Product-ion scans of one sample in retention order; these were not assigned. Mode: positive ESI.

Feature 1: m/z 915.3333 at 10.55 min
609.8636 35
610.8713 326
611.8782 350
612.8839 217
613.8894 78
614.8934 13
912.3902 7
915.3309 999

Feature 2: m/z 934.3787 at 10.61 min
612.8845 17
613.8875 208
614.8945 17
628.9124 35
629.9171 414
630.9200 36
934.3771 999

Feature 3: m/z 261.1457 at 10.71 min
97.9892 23
98.9757 999
99.9790 283
114.0667 25
140.0019 146
140.9824 55
141.0067 164
158.0101 87
158.9990 428
159.0321 233
159.0461 29
159.9996 277
160.0342 321
160.9832 29
177.0416 296
201.0027 98
201.0221 98
201.0471 65
201.0641 33
220.0583 34

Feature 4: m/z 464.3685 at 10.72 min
74.0985 638
88.1110 212
102.1273 76
149.0253 168
343.0169 116
464.3686 999

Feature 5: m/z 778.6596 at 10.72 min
116.1449 26
209.0120 32
221.0462 89
237.0414 99
239.0589 49
332.2967 35
461.2847 41
473.3279 159
479.3065 62
489.3101 21
489.3376 48
491.3347 144
507.3365 21
507.3577 21
696.5541 25
696.5857 75
701.5703 25
725.5955 43
731.5778 64
743.6166 999
760.6492 26
761.6224 284
761.6459 34
761.6731 44
761.7847 53
778.6534 716

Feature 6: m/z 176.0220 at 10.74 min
54.9867 43
56.9704 362
95.0890 114
98.9760 999
116.9449 126
116.9861 63
157.9711 110
158.0043 110
158.0139 489

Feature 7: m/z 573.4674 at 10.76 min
59.0616 105
71.0870 27
102.1262 31
155.1420 62
175.1406 20
182.1846 44
270.9544 35
300.2179 39
328.2657 27
355.2902 40
356.2881 168
383.3143 362
384.3179 999
401.0830 23
411.3272 36
411.3482 97
412.3463 325
453.1754 32
468.4154 25
513.0117 26
513.2291 26
556.0188 27
556.3150 27

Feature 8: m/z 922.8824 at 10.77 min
88.1140 166
515.4015 61
532.4524 21
862.6089 219
881.7108 53
922.8731 999

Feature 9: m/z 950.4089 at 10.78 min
612.8829 24
613.8904 223
614.8781 15
643.9050 22
644.9356 9
644.9513 22
645.9477 454
646.9577 24
890.4302 10
950.4086 999

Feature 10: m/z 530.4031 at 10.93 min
88.1139 272
127.1111 73
141.0867 62
149.0176 63
327.2505 415
341.2281 284
341.2677 416
351.1357 97
355.2803 999
369.2233 150
369.2661 765
369.2995 320
530.3993 448

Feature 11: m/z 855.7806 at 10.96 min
367.3375 122
579.5305 999
584.5472 42
585.5389 866

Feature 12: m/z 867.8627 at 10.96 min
253.2531 36
578.6776 34
579.5322 768
580.5359 999
582.1127 45
865.0296 34

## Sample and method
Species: Homo sapiens
Run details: method: positive mode; clinical group: retinal detachment; material: vitreous body
Data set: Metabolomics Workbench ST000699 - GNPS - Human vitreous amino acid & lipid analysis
